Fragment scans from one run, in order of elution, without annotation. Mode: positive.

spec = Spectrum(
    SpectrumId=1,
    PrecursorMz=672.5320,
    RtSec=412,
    mz_array=[672.5238, 669.3306, 656.5032, 655.4948, 358.6952, 347.2759, 327.2323, 290.2388, 289.2345, 233.1708, 231.1965, 173.1517, 117.0901, 115.1125],
    intensity_array=[100.0, 10.2, 13.3, 18.0, 9.1, 15.6, 9.1, 13.8, 8.9, 10.4, 20.8, 28.9, 10.4, 9.1]
)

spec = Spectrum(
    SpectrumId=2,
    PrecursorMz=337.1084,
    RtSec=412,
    mz_array=[335.2610, 335.2331, 335.1833, 313.1464, 300.2529, 299.2576, 257.2458, 251.0640, 173.9980, 154.0127, 153.1052, 145.1008, 126.9835],
    intensity_array=[51.4, 64.8, 54.1, 56.7, 78.4, 100.0, 62.2, 51.4, 62.2, 67.6, 59.5, 59.5, 59.5]
)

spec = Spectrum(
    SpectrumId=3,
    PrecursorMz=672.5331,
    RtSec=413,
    mz_array=[672.5240, 656.4959, 655.4960, 365.1325, 347.2790, 331.1896, 289.2328, 233.1746, 232.1948, 231.1950, 175.1325, 174.1566, 173.1524, 115.1113],
    intensity_array=[100.0, 11.4, 22.2, 6.6, 7.7, 5.4, 8.6, 10.7, 12.3, 22.3, 4.3, 4.5, 43.1, 17.2]
)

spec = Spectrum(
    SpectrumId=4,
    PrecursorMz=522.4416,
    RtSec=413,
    mz_array=[509.4040, 506.4133, 505.4101, 443.3408, 327.1987, 289.2334, 221.1359, 218.1817, 217.1770, 183.2101, 177.1091, 146.1263, 145.1217, 133.0834],
    intensity_array=[96.8, 9.0, 20.9, 10.0, 41.2, 7.7, 9.2, 7.7, 12.6, 9.4, 16.4, 13.0, 100.0, 17.5]
)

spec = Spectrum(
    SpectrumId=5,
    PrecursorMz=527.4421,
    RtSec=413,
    mz_array=[511.4109, 510.4074, 509.4050, 328.2058, 327.2004, 315.2891, 283.1760, 271.2614, 239.1481, 221.1379, 183.2088, 177.1099, 145.1205, 133.0846],
    intensity_array=[10.5, 35.3, 100.0, 9.1, 64.7, 15.4, 4.9, 8.5, 5.0, 6.6, 8.8, 13.1, 4.0, 24.5]
)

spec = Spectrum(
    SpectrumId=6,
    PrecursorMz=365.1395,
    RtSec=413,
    mz_array=[365.1365, 315.2650, 297.1688, 294.2867, 285.0896, 282.2400, 267.1562, 227.1294, 222.0139, 195.1214, 145.1002, 145.0236, 125.0951, 93.0678],
    intensity_array=[100.0, 3.2, 3.2, 3.7, 3.2, 4.8, 5.1, 4.4, 3.2, 3.4, 3.9, 3.2, 3.2, 4.6]
)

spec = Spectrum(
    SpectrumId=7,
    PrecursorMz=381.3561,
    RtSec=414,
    mz_array=[379.2721, 363.3080, 359.2298, 269.2270, 233.2222, 213.1634, 207.2047, 187.1490, 159.1155, 149.1321, 145.1015, 133.1021, 131.0851, 105.0691],
    intensity_array=[43.8, 40.5, 32.6, 38.2, 41.6, 34.8, 36.0, 31.5, 58.4, 34.8, 70.8, 100.0, 48.3, 52.8]
)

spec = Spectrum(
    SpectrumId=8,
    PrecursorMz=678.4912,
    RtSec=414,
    mz_array=[678.4827, 676.3964, 675.5343, 675.5201, 674.5430, 389.2509, 365.1334, 337.0967, 283.2648, 231.1939, 174.1561, 166.0860, 111.0421, 107.0849],
    intensity_array=[100.0, 3.8, 4.0, 4.7, 3.8, 4.7, 11.7, 5.1, 4.2, 4.9, 3.9, 3.5, 5.2, 5.7]
)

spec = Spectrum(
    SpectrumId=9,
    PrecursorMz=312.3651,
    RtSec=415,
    mz_array=[312.3608, 309.9047, 298.9985, 298.1706, 298.0470, 290.1202, 262.1915, 257.9593, 162.0954, 149.0571, 125.0596, 119.0809, 105.0319],
    intensity_array=[100.0, 8.5, 7.2, 7.2, 6.8, 9.2, 7.5, 7.5, 7.5, 16.0, 8.2, 6.8, 11.6]
)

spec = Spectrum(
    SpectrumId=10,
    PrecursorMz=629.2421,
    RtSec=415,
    mz_array=[629.2350, 627.4113, 613.2913, 594.4141, 446.3818, 430.3791, 427.3652, 425.3413, 423.7560, 411.3559, 342.1973, 276.1543, 273.1362, 242.1693],
    intensity_array=[100.0, 9.4, 9.1, 9.4, 11.7, 9.1, 12.1, 10.2, 9.1, 9.4, 9.1, 8.7, 8.7, 9.4]
)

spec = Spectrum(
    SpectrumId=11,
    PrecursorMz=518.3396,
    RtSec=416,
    mz_array=[439.3809, 438.3817, 422.3546, 421.3514, 329.2621, 247.1511, 239.1472, 188.0986, 183.2090, 177.0886, 133.0827, 131.0846, 117.0902, 105.0334],
    intensity_array=[27.3, 27.3, 26.3, 100.0, 7.2, 7.2, 10.3, 7.2, 7.5, 14.1, 8.1, 7.2, 10.0, 10.3]
)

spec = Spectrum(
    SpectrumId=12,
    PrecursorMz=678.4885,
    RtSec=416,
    mz_array=[678.4858, 675.5262, 675.4177, 563.3785, 435.3222, 417.3119, 365.1339, 337.1006, 287.1580, 281.2457, 188.0959, 173.1441, 171.1122, 102.0635],
    intensity_array=[100.0, 5.4, 5.2, 6.3, 6.1, 5.0, 20.0, 11.8, 4.2, 4.3, 4.2, 4.0, 4.5, 4.0]
)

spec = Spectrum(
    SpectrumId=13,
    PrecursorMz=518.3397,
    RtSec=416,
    mz_array=[474.1810, 456.1399, 443.3380, 439.3846, 438.3786, 422.3535, 421.3503, 378.1982, 315.2757, 179.1016, 178.0949, 177.0885, 155.1002, 133.0865],
    intensity_array=[8.6, 8.2, 9.9, 9.2, 40.7, 27.7, 100.0, 11.3, 8.6, 8.2, 13.0, 16.4, 8.2, 19.2]
)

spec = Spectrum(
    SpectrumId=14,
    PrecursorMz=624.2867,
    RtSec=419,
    mz_array=[621.3937, 547.3532, 487.3548, 427.1729, 377.1752, 369.1375, 297.0833, 285.2341, 223.1312, 221.1148, 164.0767, 163.0742, 124.0788, 105.0324],
    intensity_array=[5.3, 4.3, 5.9, 4.4, 6.6, 20.2, 4.1, 4.4, 4.4, 22.7, 21.7, 100.0, 4.4, 41.9]
)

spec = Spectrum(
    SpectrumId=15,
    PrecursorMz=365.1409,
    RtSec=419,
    mz_array=[363.2818, 344.1783, 339.1651, 334.1976, 321.1598, 303.1494, 285.1304, 283.1293, 252.0506, 251.0464, 243.0923, 169.0715, 153.0641, 152.0595],
    intensity_array=[6.6, 6.4, 7.2, 5.6, 6.6, 7.8, 5.6, 8.3, 16.5, 100.0, 8.0, 5.8, 6.8, 6.6]
)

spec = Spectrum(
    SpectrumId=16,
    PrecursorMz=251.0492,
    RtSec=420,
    mz_array=[251.0456, 233.0384, 200.1243, 184.8840, 168.0545, 161.1299, 152.0657, 121.0984],
    intensity_array=[100.0, 12.5, 7.9, 8.8, 9.2, 8.8, 5.4, 8.4]
)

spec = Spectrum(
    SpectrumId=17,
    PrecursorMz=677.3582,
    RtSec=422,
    mz_array=[677.3510, 675.4715, 599.4852, 597.4547, 577.4175, 573.4022, 559.4064, 558.3989, 557.4028, 513.3801, 365.1355, 337.1042, 237.0728, 142.9398],
    intensity_array=[100.0, 2.5, 2.4, 3.5, 5.9, 2.7, 2.4, 5.0, 18.3, 3.1, 8.4, 5.0, 2.9, 3.0]
)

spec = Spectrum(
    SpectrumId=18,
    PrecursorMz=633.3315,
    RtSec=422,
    mz_array=[633.3242, 631.4440, 631.2366, 630.2359, 625.4077, 623.4443, 622.9359, 553.4312, 529.3751, 524.8335, 514.3794, 513.3746, 371.2278, 133.0843],
    intensity_array=[100.0, 16.8, 11.0, 19.3, 15.2, 11.0, 16.8, 11.0, 17.1, 9.6, 11.2, 15.0, 11.8, 10.2]
)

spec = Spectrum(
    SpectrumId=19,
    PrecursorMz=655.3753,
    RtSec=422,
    mz_array=[653.4656, 608.3798, 576.4136, 575.4086, 571.4675, 531.3730, 368.1398, 365.1336, 353.2112, 311.2523, 199.1354, 173.1550, 163.0789, 133.0861],
    intensity_array=[10.0, 8.4, 36.3, 100.0, 11.2, 10.0, 11.6, 37.2, 9.7, 8.8, 11.9, 8.1, 12.2, 13.1]
)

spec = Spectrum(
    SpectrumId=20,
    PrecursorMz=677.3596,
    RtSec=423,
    mz_array=[675.4645, 598.4590, 597.4559, 577.4052, 574.4252, 558.3973, 557.4026, 365.1309, 337.1036, 311.2472, 232.1245, 177.1100, 142.9355, 133.0868],
    intensity_array=[41.9, 23.3, 100.0, 40.3, 21.7, 31.0, 88.4, 81.4, 51.9, 31.8, 20.9, 29.5, 27.9, 29.5]
)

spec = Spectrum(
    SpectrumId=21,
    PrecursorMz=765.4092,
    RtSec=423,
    mz_array=[765.4036, 761.4938, 727.4758, 665.4700, 664.4717, 646.4592, 645.4552, 507.4079, 353.2336, 347.2395, 311.2886, 268.9792, 199.0990, 153.0175],
    intensity_array=[100.0, 7.5, 6.5, 10.8, 24.1, 18.8, 47.1, 12.5, 6.8, 7.5, 6.5, 6.0, 6.3, 6.0]
)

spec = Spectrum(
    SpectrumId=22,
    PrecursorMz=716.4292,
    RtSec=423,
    mz_array=[712.7828, 621.5228, 621.4456, 620.4438, 619.4369, 601.4280, 397.2936, 334.2084, 312.2926, 311.2935, 199.1158, 146.0982, 142.9370, 115.1086],
    intensity_array=[6.0, 5.4, 10.8, 38.1, 100.0, 18.3, 5.8, 5.6, 12.3, 14.4, 5.6, 5.6, 6.7, 5.8]
)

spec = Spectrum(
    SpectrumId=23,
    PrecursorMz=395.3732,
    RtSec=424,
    mz_array=[378.3239, 377.3240, 275.2714, 255.2120, 241.1943, 195.1217, 177.1114, 159.1166, 147.1160, 145.1000, 133.0968, 131.0850, 111.1134, 105.0678],
    intensity_array=[37.7, 100.0, 47.3, 35.9, 69.5, 92.8, 49.1, 80.8, 46.1, 80.8, 29.9, 27.5, 32.9, 37.7]
)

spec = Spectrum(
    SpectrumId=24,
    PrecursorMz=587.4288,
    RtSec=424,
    mz_array=[587.4232, 585.4828, 579.4127, 578.9078, 420.3984, 335.9553, 334.1891, 333.1821, 311.2549, 261.7055, 222.1828, 216.0323, 175.0985, 124.0801],
    intensity_array=[100.0, 8.3, 14.9, 23.5, 7.7, 8.3, 10.4, 8.3, 9.5, 8.0, 7.4, 7.7, 7.4, 8.9]
)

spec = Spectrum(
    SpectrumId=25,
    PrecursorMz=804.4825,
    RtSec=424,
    mz_array=[798.4918, 724.4751, 709.4980, 708.4930, 707.4908, 702.5358, 427.2014, 407.1822, 405.2264, 335.2196, 325.2706, 257.9464, 221.1557, 184.0711],
    intensity_array=[15.6, 16.9, 12.2, 80.6, 100.0, 11.4, 27.0, 10.5, 39.2, 10.5, 46.4, 10.5, 11.4, 16.5]
)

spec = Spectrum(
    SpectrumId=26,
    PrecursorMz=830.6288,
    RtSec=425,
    mz_array=[830.6208, 813.5901, 707.4933, 485.8080, 430.2098, 427.2121, 338.1344, 331.2528, 326.3068, 312.2926, 311.2927, 215.1566, 179.0696, 157.1222],
    intensity_array=[100.0, 9.3, 9.9, 9.3, 10.3, 30.1, 9.0, 12.2, 8.3, 11.2, 11.5, 9.0, 9.3, 11.5]
)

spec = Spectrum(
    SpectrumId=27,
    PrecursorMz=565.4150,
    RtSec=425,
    mz_array=[565.4077, 563.3467, 559.8702, 559.3807, 557.9045, 557.3942, 556.8944, 522.0056, 458.7885, 372.2979, 314.2878, 184.2222, 143.1074, 99.1164],
    intensity_array=[100.0, 8.8, 13.2, 8.1, 10.5, 12.2, 32.4, 9.1, 8.1, 8.4, 8.1, 8.1, 11.5, 7.8]
)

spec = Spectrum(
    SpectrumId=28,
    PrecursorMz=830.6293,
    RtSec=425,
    mz_array=[830.6196, 814.6142, 793.5220, 429.2066, 427.2077, 388.2705, 311.2897, 301.7307, 269.2596, 233.1706, 215.1613, 173.1518, 159.1339, 157.1199],
    intensity_array=[100.0, 13.8, 11.5, 9.6, 33.0, 9.0, 9.6, 9.6, 9.3, 10.3, 16.0, 16.7, 9.6, 26.9]
)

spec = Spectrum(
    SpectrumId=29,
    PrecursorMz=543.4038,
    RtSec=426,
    mz_array=[543.3968, 537.8479, 537.3674, 536.3879, 535.8866, 535.3871, 534.8824, 526.3861, 492.3583, 393.8021, 375.1981, 329.3088, 177.1123, 133.0855],
    intensity_array=[100.0, 13.3, 18.4, 11.6, 8.1, 29.7, 26.7, 5.9, 6.2, 5.5, 6.4, 5.7, 11.4, 17.4]
)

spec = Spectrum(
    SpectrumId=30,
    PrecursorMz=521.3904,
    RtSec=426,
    mz_array=[521.3837, 518.3985, 515.8467, 515.3460, 514.3792, 513.8752, 513.3701, 512.8692, 472.8328, 417.7407, 415.2616, 265.1641, 133.0855, 131.0754],
    intensity_array=[100.0, 5.6, 9.0, 15.4, 7.4, 8.8, 22.2, 50.3, 5.6, 9.8, 8.6, 8.8, 18.4, 5.4]
)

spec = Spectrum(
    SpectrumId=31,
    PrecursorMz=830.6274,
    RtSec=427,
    mz_array=[830.6191, 813.5873, 730.5034, 627.4783, 487.2859, 428.2157, 427.2034, 273.1997, 270.2164, 233.1752, 216.1638, 215.1597, 157.1207, 115.1111],
    intensity_array=[100.0, 7.3, 5.1, 5.6, 5.8, 5.8, 9.1, 5.8, 4.5, 4.5, 5.6, 11.2, 17.1, 8.4]
)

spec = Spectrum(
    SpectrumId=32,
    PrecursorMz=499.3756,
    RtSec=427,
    mz_array=[499.3700, 494.3304, 493.8376, 493.3354, 492.3500, 491.8583, 491.3583, 490.8563, 482.3444, 392.7481, 384.2338, 371.7879, 295.6916, 133.0856],
    intensity_array=[100.0, 6.4, 8.9, 13.1, 5.2, 11.1, 40.9, 49.6, 3.4, 7.5, 4.0, 4.9, 4.2, 7.7]
)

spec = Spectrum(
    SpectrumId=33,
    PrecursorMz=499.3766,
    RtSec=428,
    mz_array=[499.3709, 497.3551, 493.8306, 493.3315, 492.3631, 491.8574, 491.3589, 490.8553, 392.7494, 327.7593, 295.6901, 274.1787, 264.1847, 133.0852],
    intensity_array=[100.0, 9.1, 10.8, 24.8, 6.0, 12.1, 46.1, 43.2, 6.0, 7.8, 6.9, 6.0, 6.8, 6.4]
)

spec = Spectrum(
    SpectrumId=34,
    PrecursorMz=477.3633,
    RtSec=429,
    mz_array=[477.3566, 472.3234, 471.8184, 471.3260, 470.3557, 469.8484, 469.3409, 468.8437, 374.2762, 373.2023, 371.2301, 370.7400, 133.0861, 125.1307],
    intensity_array=[40.6, 10.5, 14.9, 26.0, 9.5, 15.3, 51.3, 100.0, 6.5, 8.4, 7.6, 6.9, 8.0, 7.4]
)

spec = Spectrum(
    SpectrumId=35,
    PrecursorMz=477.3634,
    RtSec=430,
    mz_array=[475.3368, 471.8223, 471.3248, 469.8502, 469.3449, 468.8436, 458.7804, 371.2372, 370.7374, 330.2440, 143.1050, 133.0842, 109.0670, 102.0655],
    intensity_array=[9.8, 12.6, 24.9, 20.4, 55.6, 100.0, 7.0, 12.6, 17.9, 7.3, 8.1, 14.5, 7.8, 8.4]
)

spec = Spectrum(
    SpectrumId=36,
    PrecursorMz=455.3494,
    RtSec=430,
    mz_array=[455.3434, 453.3016, 449.8104, 449.3086, 448.3313, 447.8378, 447.3316, 446.8307, 438.3155, 351.1996, 340.2057, 333.1857, 330.7500, 276.1509],
    intensity_array=[30.9, 13.1, 26.4, 45.2, 10.8, 10.3, 44.7, 100.0, 13.6, 14.8, 15.3, 13.3, 8.5, 9.8]
)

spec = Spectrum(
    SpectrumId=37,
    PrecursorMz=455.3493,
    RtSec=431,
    mz_array=[453.3085, 450.3055, 449.3091, 447.8282, 447.3338, 446.8300, 348.7243, 340.2087, 310.1600, 285.2775, 283.2295, 177.1141, 133.0855, 102.0654],
    intensity_array=[12.0, 14.3, 33.7, 20.9, 24.0, 100.0, 15.1, 13.6, 14.7, 14.0, 10.5, 10.5, 24.8, 12.0]
)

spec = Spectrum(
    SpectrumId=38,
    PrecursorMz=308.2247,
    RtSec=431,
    mz_array=[180.0736, 179.0685, 177.0541, 161.0944, 161.0598, 146.0700, 135.0435, 133.0640, 121.0633, 118.0768, 118.0398, 105.0671, 103.0555, 89.0366],
    intensity_array=[15.8, 90.1, 11.0, 33.8, 100.0, 15.8, 25.9, 43.7, 7.0, 8.7, 20.8, 12.1, 11.3, 10.1]
)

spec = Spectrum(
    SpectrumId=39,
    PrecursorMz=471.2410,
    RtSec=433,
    mz_array=[471.2349, 393.3783, 392.3681, 391.2809, 369.2965, 285.2420, 257.0783, 200.1706, 199.1676, 142.9373, 131.0822, 127.1088, 111.1159, 91.0546],
    intensity_array=[100.0, 1.5, 2.4, 1.7, 1.4, 1.1, 2.0, 2.1, 12.6, 2.3, 1.3, 1.2, 3.8, 3.5]
)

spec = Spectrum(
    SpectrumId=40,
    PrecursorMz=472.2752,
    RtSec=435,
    mz_array=[411.3293, 393.3485, 392.3440, 391.3407, 313.2723, 307.2201, 257.2061, 239.0730, 199.1674, 195.1212, 177.1082, 133.0831, 127.1091, 111.1139],
    intensity_array=[9.1, 11.0, 37.1, 100.0, 9.1, 7.5, 8.6, 8.1, 16.7, 57.3, 8.1, 16.7, 7.0, 14.2]
)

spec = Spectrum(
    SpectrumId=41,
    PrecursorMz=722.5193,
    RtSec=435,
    mz_array=[720.4244, 719.5626, 719.4829, 718.5478, 650.7635, 607.3576, 453.2440, 429.2411, 373.2536, 259.1547, 221.1414, 193.1262, 190.1216, 155.0952],
    intensity_array=[44.3, 100.0, 49.2, 68.9, 42.6, 44.3, 41.0, 44.3, 42.6, 52.5, 77.1, 75.4, 45.9, 41.0]
)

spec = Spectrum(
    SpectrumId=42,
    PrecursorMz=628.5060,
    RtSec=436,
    mz_array=[628.4971, 612.4788, 611.4717, 415.2485, 309.1887, 265.1608, 221.1368, 177.1102, 155.0992, 146.0923, 141.1119, 133.0849, 124.0792, 102.0670],
    intensity_array=[100.0, 14.1, 39.8, 8.4, 5.9, 6.6, 7.2, 20.0, 7.3, 10.2, 12.5, 25.0, 8.4, 5.8]
)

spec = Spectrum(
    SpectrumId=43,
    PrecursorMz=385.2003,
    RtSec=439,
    mz_array=[385.1953, 383.2740, 337.1620, 328.7534, 313.0905, 302.0312, 273.0693, 272.0677, 253.0930, 205.0916, 204.0782, 178.0706, 176.9739, 152.0597],
    intensity_array=[85.6, 37.3, 6.1, 6.7, 6.1, 6.1, 48.0, 100.0, 6.4, 6.7, 6.4, 6.4, 6.7, 6.1]
)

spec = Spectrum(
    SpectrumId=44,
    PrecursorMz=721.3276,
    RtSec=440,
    mz_array=[721.3185, 714.7902, 400.2313, 378.1997, 274.1720, 250.0866, 232.0746, 226.8238, 221.1358, 204.1265, 204.0793, 177.0905, 133.0834, 105.0330],
    intensity_array=[100.0, 10.2, 9.9, 10.6, 9.9, 27.6, 39.7, 10.2, 12.4, 9.6, 17.4, 17.7, 18.9, 15.8]
)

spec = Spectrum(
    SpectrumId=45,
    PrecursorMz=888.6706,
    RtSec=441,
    mz_array=[888.6633, 872.6345, 851.5684, 660.1393, 356.7771, 355.3253, 273.2031, 213.1286, 181.9490, 179.0083, 159.1422, 158.1206, 157.1209, 107.0890],
    intensity_array=[100.0, 10.5, 9.4, 7.7, 7.1, 7.1, 10.5, 7.1, 7.7, 7.1, 8.2, 7.4, 21.9, 8.0]
)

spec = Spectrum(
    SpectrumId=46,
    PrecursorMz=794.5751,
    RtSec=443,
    mz_array=[794.5680, 792.6334, 791.6214, 790.6145, 789.1148, 773.5790, 638.0958, 377.8016, 369.2974, 359.0189, 265.1603, 177.1092, 155.1002, 133.0853],
    intensity_array=[100.0, 2.5, 4.3, 4.4, 2.2, 2.1, 2.1, 2.8, 2.8, 2.3, 2.5, 4.1, 2.3, 2.1]
)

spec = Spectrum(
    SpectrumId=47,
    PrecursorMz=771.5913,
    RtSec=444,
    mz_array=[771.5823, 769.3087, 347.2774, 290.2404, 289.2378, 233.1752, 232.1974, 231.1947, 177.1100, 174.1557, 173.1537, 133.0849, 117.0902, 115.1105],
    intensity_array=[17.6, 10.8, 10.8, 8.2, 28.0, 9.7, 8.1, 69.1, 14.0, 9.9, 100.0, 13.5, 12.0, 40.8]
)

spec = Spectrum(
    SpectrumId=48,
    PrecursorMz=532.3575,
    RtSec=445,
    mz_array=[529.3499, 454.4111, 453.3980, 452.3924, 437.3723, 436.3675, 435.3686, 239.1466, 232.1305, 221.1350, 177.1089, 133.0870, 133.0626, 119.0861],
    intensity_array=[11.7, 8.0, 8.9, 43.8, 9.3, 46.7, 100.0, 10.8, 6.3, 9.3, 8.2, 9.7, 7.8, 9.9]
)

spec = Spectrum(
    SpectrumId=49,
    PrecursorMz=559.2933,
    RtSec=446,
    mz_array=[559.2880, 543.4044, 538.8187, 481.4195, 480.4265, 387.2448, 298.7303, 213.1287, 192.1033, 187.0910, 179.1015, 173.1519, 142.9395, 123.1195],
    intensity_array=[100.0, 6.0, 6.2, 11.2, 14.6, 5.7, 5.3, 6.0, 5.0, 6.4, 5.3, 8.0, 16.2, 6.0]
)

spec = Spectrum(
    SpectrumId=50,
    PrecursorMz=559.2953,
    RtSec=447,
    mz_array=[559.2875, 481.4281, 480.4658, 480.4207, 479.3972, 435.3603, 348.2553, 313.2877, 309.2724, 303.3042, 190.0970, 151.0291, 142.9366, 97.0667],
    intensity_array=[100.0, 4.8, 4.2, 13.4, 7.1, 6.8, 4.4, 4.2, 5.3, 4.8, 3.9, 3.9, 5.2, 4.2]
)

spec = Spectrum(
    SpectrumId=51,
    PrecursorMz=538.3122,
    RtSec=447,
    mz_array=[536.4277, 523.4135, 459.3510, 458.3515, 457.3480, 441.2446, 357.3332, 329.2945, 303.1934, 259.0588, 225.1532, 199.1803, 155.1051, 95.0848],
    intensity_array=[4.2, 4.4, 10.3, 25.8, 100.0, 3.8, 3.6, 3.8, 3.9, 4.7, 3.8, 3.6, 3.9, 4.1]
)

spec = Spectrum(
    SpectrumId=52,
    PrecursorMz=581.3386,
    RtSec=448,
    mz_array=[503.3810, 502.3786, 501.3757, 457.3498, 309.2740, 212.1314, 199.1254, 188.1012, 177.1106, 155.0973, 146.0904, 133.0844, 117.0900, 102.0663],
    intensity_array=[7.5, 56.5, 100.0, 9.5, 5.0, 4.7, 4.3, 9.0, 8.5, 4.8, 5.6, 19.4, 4.3, 4.6]
)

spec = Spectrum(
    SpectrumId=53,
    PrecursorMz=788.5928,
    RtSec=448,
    mz_array=[772.5939, 771.5806, 347.2843, 311.2946, 291.2101, 289.2364, 249.2016, 233.1750, 232.1953, 231.1959, 174.1549, 173.1526, 117.0899, 115.1103],
    intensity_array=[46.9, 59.6, 20.4, 23.0, 22.2, 50.0, 22.6, 29.6, 33.9, 100.0, 33.0, 89.1, 29.6, 34.8]
)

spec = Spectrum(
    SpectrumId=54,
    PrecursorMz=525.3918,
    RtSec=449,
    mz_array=[523.3522, 522.4147, 519.3492, 517.3691, 516.8717, 508.3532, 507.3606, 489.3559, 438.2719, 313.2067, 303.2106, 276.1574, 155.0977, 133.0866],
    intensity_array=[29.5, 39.8, 61.3, 53.4, 100.0, 33.0, 33.0, 29.5, 30.7, 26.1, 27.3, 26.1, 30.7, 38.6]
)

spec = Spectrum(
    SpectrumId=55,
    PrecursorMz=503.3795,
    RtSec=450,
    mz_array=[503.3739, 501.3763, 497.8434, 495.8719, 495.3656, 494.8606, 485.3035, 423.2443, 365.1361, 363.7697, 317.7027, 177.1089, 124.0788, 111.0735],
    intensity_array=[42.4, 100.0, 9.5, 6.0, 16.9, 15.7, 7.9, 5.7, 5.7, 6.4, 5.7, 7.6, 5.5, 5.5]
)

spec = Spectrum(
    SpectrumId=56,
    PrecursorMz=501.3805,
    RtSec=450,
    mz_array=[501.3751, 397.2459, 355.2804, 340.2947, 326.7163, 313.7453, 286.2051, 221.1320, 210.0372, 177.1095, 135.1144, 133.0861, 124.0810, 117.0868],
    intensity_array=[100.0, 11.9, 9.7, 9.0, 9.3, 9.0, 9.0, 10.1, 9.0, 27.6, 9.7, 13.1, 9.3, 9.7]
)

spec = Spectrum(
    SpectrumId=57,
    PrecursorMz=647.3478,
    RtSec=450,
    mz_array=[647.3408, 568.4704, 529.3964, 528.3953, 527.3915, 455.3333, 347.2484, 265.1011, 239.0864, 199.1225, 146.0942, 142.9390, 133.0840, 124.0787],
    intensity_array=[100.0, 1.6, 1.9, 5.7, 16.5, 1.5, 3.2, 1.5, 3.7, 1.8, 1.8, 4.3, 3.3, 2.0]
)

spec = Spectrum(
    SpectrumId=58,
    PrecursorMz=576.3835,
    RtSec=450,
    mz_array=[501.3741, 497.4240, 496.4201, 481.3945, 480.3943, 479.3918, 390.3063, 337.1033, 329.2998, 321.2003, 309.1920, 289.2402, 169.0223, 124.0832],
    intensity_array=[10.9, 18.9, 100.0, 8.5, 16.8, 65.6, 8.5, 8.0, 8.3, 9.1, 8.8, 6.7, 8.0, 6.4]
)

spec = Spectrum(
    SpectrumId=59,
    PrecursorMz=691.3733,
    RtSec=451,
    mz_array=[691.3670, 590.4374, 572.4215, 571.4170, 525.2903, 359.9913, 346.1991, 338.1927, 300.8714, 297.3127, 287.1497, 284.8445, 177.1107, 133.0864],
    intensity_array=[100.0, 7.6, 6.2, 40.7, 7.6, 5.0, 5.4, 5.0, 5.0, 6.6, 5.2, 5.0, 6.4, 6.7]
)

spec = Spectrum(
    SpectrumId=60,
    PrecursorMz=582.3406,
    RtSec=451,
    mz_array=[567.4399, 503.3807, 502.3745, 501.3715, 500.2162, 309.8449, 274.1490, 232.1486, 227.0484, 189.0977, 188.1093, 158.0881, 125.0973, 124.0832],
    intensity_array=[7.3, 9.5, 51.7, 100.0, 6.7, 7.0, 7.5, 9.2, 6.4, 7.8, 7.3, 7.8, 6.4, 6.4]
)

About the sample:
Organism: Homo sapiens
MS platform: maXis
Material: skin swab
Data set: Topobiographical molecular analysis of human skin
